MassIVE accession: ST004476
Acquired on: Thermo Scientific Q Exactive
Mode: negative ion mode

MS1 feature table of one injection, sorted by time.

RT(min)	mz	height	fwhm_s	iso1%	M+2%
4.07	123.949	3.0e5	9	-	-
4.07	355.984	2.0e5	4	-	-
4.07	106.923	1.7e5	7	-	-
4.08	87.973	7.8e5	7	-	-
4.08	89.970	5.5e5	7	-	-
4.08	248.979	4.4e5	6	-	-
4.08	462.989	4.3e5	7	-	-
4.08	303.980	3.8e5	6	-	-
4.08	246.982	3.0e5	6	-	-
4.08	464.986	3.0e5	8	-	-
4.08	460.992	2.9e5	9	28	-
4.08	250.976	2.9e5	6	-	-
4.08	125.946	2.9e5	10	-	-
4.08	354.986	2.8e5	5	-	-
4.08	299.985	2.4e5	6	-	-
4.08	328.484	2.4e5	7	-	-
4.08	199.970	2.0e5	8	-	-
4.08	305.977	1.9e5	5	-	-
4.08	108.920	1.6e5	10	-	-
4.08	466.983	1.5e5	8	-	-
4.08	407.989	1.4e5	5	-	-
4.08	301.982	4.5e5	6	-	-
4.08	356.983	2.9e5	6	-	-
4.08	515.992	1.8e5	6	28	95
4.08	358.980	1.2e5	6	-	-
4.09	409.986	1.8e5	5	-	-
4.09	411.983	1.3e5	6	-	-
4.10	357.155	3.5e5	5	19	-
4.10	297.134	3.0e5	6	21	-
4.10	798.136	1.1e5	3	60	-
4.10	426.185	8.6e5	5	25	32
4.10	450.229	5.1e5	5	29	-
4.10	639.126	1.1e5	3	-	-
4.11	335.108	2.1e5	6	17	-
4.12	71.013	6.1e5	7	-	-
4.12	121.041	1.9e5	2	-	-
4.13	365.246	2.0e5	5	-	-
4.13	480.117	6.3e5	24	31	-
4.13	405.898	6.2e5	5	-	-
4.13	333.111	5.7e5	6	17	-
4.13	974.274	3.7e5	19	-	-
4.13	251.037	1.6e5	4	-	-
4.13	728.696	1.5e5	4	-	-
4.13	701.694	1.5e5	8	81	-
4.13	681.707	1.4e5	5	-	-
4.13	923.270	1.4e5	9	-	-
4.13	979.271	1.3e5	18	65	-
4.13	692.129	1.2e5	4	-	-
4.13	505.621	1.2e5	11	58	-
4.14	445.143	3.4e5	12	18	-
4.14	147.066	2.5e5	12	-	-
4.14	886.794	1.3e5	6	-	-
4.14	887.292	5.6e5	11	56	21
4.14	126.905	5.0e5	3	-	-
4.14	121.041	2.7e5	1	-	-
4.14	682.706	1.8e5	5	-	-
4.14	700.695	1.8e5	5	-	-
4.15	409.177	5.8e5	12	10	-
4.15	303.012	1.2e5	7	-	-
4.15	313.099	2.1e5	4	-	-
4.15	727.697	1.5e5	9	-	-
4.15	198.954	1.3e5	5	-	-
4.17	405.904	9.5e5	7	22	-
4.17	885.294	6.5e5	9	71	-
4.17	406.905	2.7e5	6	-	-
4.17	147.032	2.5e5	11	-	-
4.17	241.030	1.9e5	14	-	-
4.17	728.195	1.8e5	10	-	-
4.17	683.208	1.5e5	6	81	-
4.17	887.793	1.4e5	6	-	-
4.17	154.994	1.3e5	13	-	-
4.17	885.795	1.3e5	5	-	-
4.17	682.210	1.1e5	4	-	-
4.17	406.430	9.4e5	11	28	-
4.17	976.271	6.1e5	19	46	51
4.17	405.912	5.4e5	5	39	-
4.17	813.341	3.8e5	7	70	21
4.17	975.276	2.4e5	20	-	-
4.17	118.030	2.1e5	39	-	-
4.17	157.017	1.3e5	7	-	-
4.17	701.195	1.2e5	6	-	-
4.18	121.041	3.6e5	5	-	-
4.18	479.124	3.0e5	23	-	-
4.18	922.269	1.1e5	10	80	-
4.19	138.020	5.1e5	71	-	-
4.19	87.045	7.4e5	4	-	-
4.19	130.957	4.7e5	5	-	-
4.19	126.905	4.4e5	2	-	-
4.19	121.031	1.7e5	51	-	-
4.19	91.030	1.4e5	4	-	-
4.20	406.424	6.7e5	4	30	-
4.20	502.156	1.5e5	12	-	-
4.21	126.905	4.5e5	20	-	-
4.21	181.062	4.4e5	12	-	-
4.22	119.017	4.9e5	3	-	-
4.22	101.024	5.6e5	4	-	-
4.22	727.197	1.8e5	6	-	-
4.22	729.195	1.2e5	3	-	-
4.23	118.005	5.5e5	2	-	-
4.23	121.041	3.3e5	2	-	-
4.23	366.161	2.7e5	22	-	-
4.24	405.899	5.4e5	3	29	-
4.25	101.061	7.5e5	71	-	-
4.27	119.017	4.6e5	4	-	-
4.27	121.041	2.6e5	1	12	-
4.27	87.045	7.8e5	68	-	-
4.27	101.024	4.6e5	2	-	-
4.28	692.130	1.4e5	22	-	-
4.29	405.906	5.1e5	11	23	-
4.29	585.128	1.1e5	28	-	-
4.29	118.005	5.4e5	89	-	-
4.29	406.906	1.5e5	4	-	-
4.30	82.030	1.1e5	37	-	-
4.31	379.139	1.4e5	2	-	-
4.31	74.940	4.5e5	17	-	-
4.31	80.965	1.8e5	123	-	-
4.32	405.913	3.0e5	3	-	-
4.32	407.434	1.4e5	7	-	-
4.32	91.030	1.2e5	10	-	-
4.32	639.126	1.1e5	20	50	-
4.34	71.013	3.9e5	27	-	-
4.34	101.024	4.5e5	20	-	-
4.34	119.017	4.3e5	38	-	-
4.34	535.117	3.5e5	28	33	-
4.34	406.423	3.3e5	4	30	-
4.34	800.133	1.2e5	22	-	-
4.35	87.973	5.8e5	3	-	-
4.36	694.128	1.3e5	21	-	-
4.37	122.025	1.7e5	49	-	-
4.38	179.038	4.0e5	8	-	-
4.38	587.125	1.3e5	24	-	-
4.39	124.052	1.3e5	20	-	-
4.40	135.045	4.3e5	51	-	-
4.40	586.124	3.8e5	29	-	-
4.40	532.127	3.0e5	28	-	-
4.40	115.040	4.2e5	63	-	-
4.40	534.124	3.2e5	28	-	-
4.40	584.126	2.7e5	29	-	-
4.40	853.137	1.2e5	22	43	-
4.45	105.989	2.5e5	48	-	-
4.45	406.423	1.8e5	2	37	-
4.46	405.896	1.7e5	3	-	-
4.46	132.057	1.3e5	2	-	-
4.48	588.121	1.7e5	29	-	-
4.52	406.433	1.5e5	2	-	-
4.52	91.030	1.3e5	16	-	-
4.55	332.059	1.4e5	25	-	-
5.14	148.040	4.4e5	107	-	-
5.88	626.992	1.1e5	44	-	-
5.95	156.043	5.2e5	117	-	-
5.97	83.025	4.7e5	2	-	-
5.97	106.041	8.6e5	2	-	-
6.13	549.996	1.1e5	16	-	-
6.22	106.041	8.7e5	3	-	-
6.25	406.167	1.9e5	2	-	-
6.26	925.677	1.1e5	14	-	-
6.28	83.025	4.8e5	3	-	-
6.31	150.056	4.0e5	71	-	-
6.32	70.927	1.1e5	4	-	-
6.35	842.000	1.2e5	20	-	-
6.37	406.167	2.3e5	3	-	-
6.37	728.005	1.1e5	16	-	-
6.40	204.043	6.6e5	58	-	-
6.40	983.341	1.3e5	9	-	-
6.42	206.040	2.2e5	43	-	-
6.42	820.338	1.3e5	16	-	-
6.44	70.965	1.1e5	9	-	-
6.45	116.004	1.4e5	152	-	-
6.47	365.246	2.2e5	4	-	-
6.49	166.051	2.2e5	69	-	-
6.49	698.661	1.1e5	35	-	-
6.50	694.334	1.1e5	26	-	-
6.51	106.041	8.7e5	4	-	-
6.51	169.070	2.4e5	58	-	-
6.51	839.503	1.1e5	2	-	-
6.53	661.994	1.2e5	17	-	-
6.56	729.003	1.2e5	24	-	-
6.59	106.041	7.2e5	1	-	-
6.59	799.342	1.3e5	3	-	-
6.60	604.331	1.3e5	16	-	-
6.64	892.504	1.2e5	5	-	-
6.64	926.342	1.2e5	10	-	-
6.64	927.674	1.2e5	7	-	-
6.65	534.991	1.1e5	5	-	-
6.66	696.330	1.4e5	21	-	-
6.67	787.665	1.1e5	12	-	-
6.67	728.670	1.1e5	4	-	-
6.69	589.992	1.1e5	44	-	-
6.69	694.999	1.1e5	21	-	-
6.72	839.502	1.1e5	15	-	-
6.73	424.991	1.2e5	16	-	-
6.73	944.676	1.4e5	13	-	-
6.73	555.322	1.1e5	6	-	-
6.74	661.994	1.1e5	14	-	-
6.75	871.342	1.1e5	8	-	-
6.78	495.662	1.1e5	21	-	-
6.78	365.246	1.1e5	5	-	-
6.79	917.010	1.3e5	6	-	-
6.80	158.040	1.6e5	128	-	-
6.80	947.007	1.3e5	13	-	-
